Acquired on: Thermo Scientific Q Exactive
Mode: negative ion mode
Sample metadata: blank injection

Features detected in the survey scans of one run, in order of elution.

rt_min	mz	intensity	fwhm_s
1.96	194.082	7.5e4	7
1.96	279.160	7.2e4	3
1.96	256.155	7.0e4	2
1.96	229.181	6.3e4	2
1.96	125.097	6.0e4	5
1.96	287.150	5.9e4	4
1.96	231.160	5.8e4	2
1.96	295.155	5.8e4	3
1.96	231.124	5.7e4	4
1.96	195.066	5.5e4	5
1.96	313.165	5.3e4	5
1.96	116.025	5.3e4	22
1.96	111.045	5.1e4	17
1.96	327.181	5.0e4	4
1.96	165.067	4.9e4	7
1.96	153.067	4.7e4	8
1.96	223.134	4.6e4	5
1.96	168.066	4.2e4	15
1.97	149.061	1.7e5	4
1.97	270.207	1.5e5	2
1.97	171.066	1.4e5	5
1.97	164.035	1.4e5	3
1.97	167.071	1.4e5	3
1.97	126.936	1.3e5	2
1.97	201.113	1.2e5	2
1.97	215.092	1.1e5	6
1.97	196.134	1.1e5	2
1.97	122.025	1.1e5	54
1.97	259.118	1.1e5	3
1.97	330.032	8.0e4	2
1.97	197.082	8.0e4	3
1.97	201.077	7.8e4	4
1.97	229.108	6.9e4	2
1.97	187.061	6.2e4	7
1.97	203.129	5.7e4	2
1.97	154.991	5.3e4	2
1.97	141.092	5.3e4	8
1.97	331.176	4.2e4	6
1.98	133.992	4.4e4	3
1.98	183.066	3.9e4	23
1.99	80.917	3.8e4	18
1.99	235.974	3.7e4	71
2.00	91.030	4.3e4	11
2.00	305.172	4.2e4	4
2.00	153.030	2.7e4	12
2.01	97.029	4.0e4	40
2.01	146.021	3.0e4	10
2.01	88.999	2.2e4	7
2.02	263.012	4.3e4	40
2.03	159.009	2.5e4	34
2.03	162.020	2.4e4	30
2.04	119.077	1.6e5	12
2.04	90.971	1.0e5	45
2.04	121.072	2.6e4	34
2.04	241.018	2.1e4	5
2.04	272.922	2.0e4	11
2.05	144.975	6.0e4	31
2.05	181.947	2.9e4	27
2.05	180.958	2.1e4	11
2.06	162.960	1.6e5	33
2.06	322.967	3.6e4	40
2.06	184.968	2.5e4	9
2.06	186.113	2.5e4	4
2.06	158.072	2.3e4	7
2.07	92.025	3.8e4	104
2.08	118.993	1.6e5	10
2.08	140.963	1.2e5	10
2.08	249.956	8.8e4	41
2.08	283.028	7.1e4	44
2.08	185.963	3.7e4	35
2.08	247.938	3.4e4	31
2.08	313.909	2.8e4	24
2.08	294.903	2.3e4	8
2.09	228.932	7.3e4	28
2.09	270.942	6.0e4	30
2.09	289.948	4.4e4	31
2.09	240.964	3.7e4	40
2.09	222.915	3.4e4	34
2.09	204.913	3.3e4	31
2.09	223.919	3.1e4	32
2.09	381.009	3.0e4	31
2.09	161.022	2.9e4	56
2.09	338.998	2.6e4	34
2.09	250.940	2.6e4	27
2.09	196.994	2.3e4	33
2.09	164.964	2.1e4	8
2.10	141.071	1.1e5	5
2.10	132.982	1.0e5	46
2.10	286.974	4.2e4	32
2.10	301.981	2.9e4	42
2.10	238.994	2.4e4	13
2.10	289.891	2.1e4	12
2.11	118.994	1.3e5	9
2.11	246.981	1.1e5	40
2.11	140.964	1.0e5	9
2.11	273.917	6.1e4	33
2.11	243.010	3.2e4	137
2.11	280.957	3.0e4	36
2.11	104.035	2.5e4	30
2.11	201.928	2.1e4	25
